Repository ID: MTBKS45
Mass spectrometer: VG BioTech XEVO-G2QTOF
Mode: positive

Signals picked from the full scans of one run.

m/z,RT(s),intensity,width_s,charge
172.097,68,3.8e2,1,-
281.074,68,3.5e2,1,-
370.082,68,6.3e2,3,-
531.060,68,5.9e2,1,-
451.113,68,3.6e2,1,-
289.057,68,3.4e2,1,-
272.068,69,3.5e2,2,-
354.110,69,3.4e2,1,-
248.968,69,4.2e2,1,-
368.006,69,5.6e2,1,-
182.033,69,4.1e2,1,-
558.097,69,3.8e2,2,-
382.080,69,5.5e2,1,-
738.151,69,4.4e2,1,-
157.013,69,4.1e2,4,-
277.003,69,3.8e2,1,-
370.087,69,7.7e2,1,-
187.940,69,5.1e2,1,-
131.034,69,4.0e2,3,-
231.967,70,3.5e2,1,-
531.066,70,6.5e2,3,-
321.963,70,4.6e2,2,-
383.080,70,4.4e2,2,-
113.964,70,5.3e2,3,-
368.001,70,4.4e2,1,-
175.026,70,3.7e2,3,-
461.208,71,3.8e2,2,-
97.031,71,3.5e2,3,-
172.098,71,3.6e2,1,-
229.976,71,5.4e2,7,-
382.081,71,3.4e2,1,-
396.030,71,5.1e2,1,-
276.115,71,4.2e2,1,-
113.965,72,6.3e2,4,-
231.970,72,3.6e2,2,-
287.053,72,4.2e2,1,-
189.958,72,4.0e2,1,-
543.130,72,3.5e2,1,-
370.087,72,3.5e2,1,-
196.047,72,4.6e2,2,-
175.023,72,6.0e2,2,-
189.955,73,4.1e2,1,-
131.035,73,7.0e2,3,-
189.958,73,3.7e2,1,-
157.013,73,3.8e2,2,-
325.113,73,3.7e2,1,-
119.091,73,5.4e2,2,-
172.098,74,5.8e2,1,-
145.050,74,5.4e2,2,-
119.088,74,4.5e2,2,-
344.082,74,3.8e2,2,-
118.033,74,3.5e2,2,-
258.110,74,4.2e2,1,-
143.962,75,3.5e2,1,-
460.208,75,7.5e2,1,-
119.091,75,4.0e2,2,-
397.047,75,3.9e2,1,1
186.957,76,3.6e2,1,-
229.976,77,5.5e2,4,-
396.035,77,4.1e2,2,-
85.030,77,3.6e2,1,-
171.150,77,3.5e2,1,-
275.992,78,7.0e2,3,-
229.974,78,4.0e2,3,-
187.942,78,3.9e2,2,-
397.043,78,3.6e2,2,-
70.067,78,4.9e2,1,-
85.029,78,3.4e2,2,-
113.965,78,7.7e2,6,-
130.965,78,4.3e2,1,-
186.956,79,4.2e2,2,-
186.959,79,4.2e2,1,-
196.047,79,7.6e2,2,-
275.994,80,6.2e2,3,-
302.136,80,4.0e2,2,-
97.969,81,3.7e2,2,-
145.931,81,3.7e2,1,-
143.959,81,5.4e2,1,-
229.977,81,5.2e2,1,-
381.078,82,4.8e2,3,-
348.072,82,8.3e2,5,-
396.995,83,4.3e2,2,-
275.989,83,3.5e2,1,-
118.033,83,8.4e2,3,-
381.085,83,4.1e2,1,-
128.951,84,6.4e2,4,-
275.994,85,4.1e2,1,1
118.032,85,5.1e2,1,-
124.040,85,6.5e2,2,-
127.036,85,3.9e2,1,-
163.943,85,4.2e2,0,-
124.042,86,4.9e2,1,-
135.946,86,4.4e2,2,-
275.996,86,3.8e2,1,-
130.967,87,7.5e2,5,-
128.953,87,5.7e2,1,-
143.957,87,4.0e2,0,-
381.082,87,4.1e2,3,-
186.957,88,7.0e2,4,-
171.151,88,3.6e2,1,-
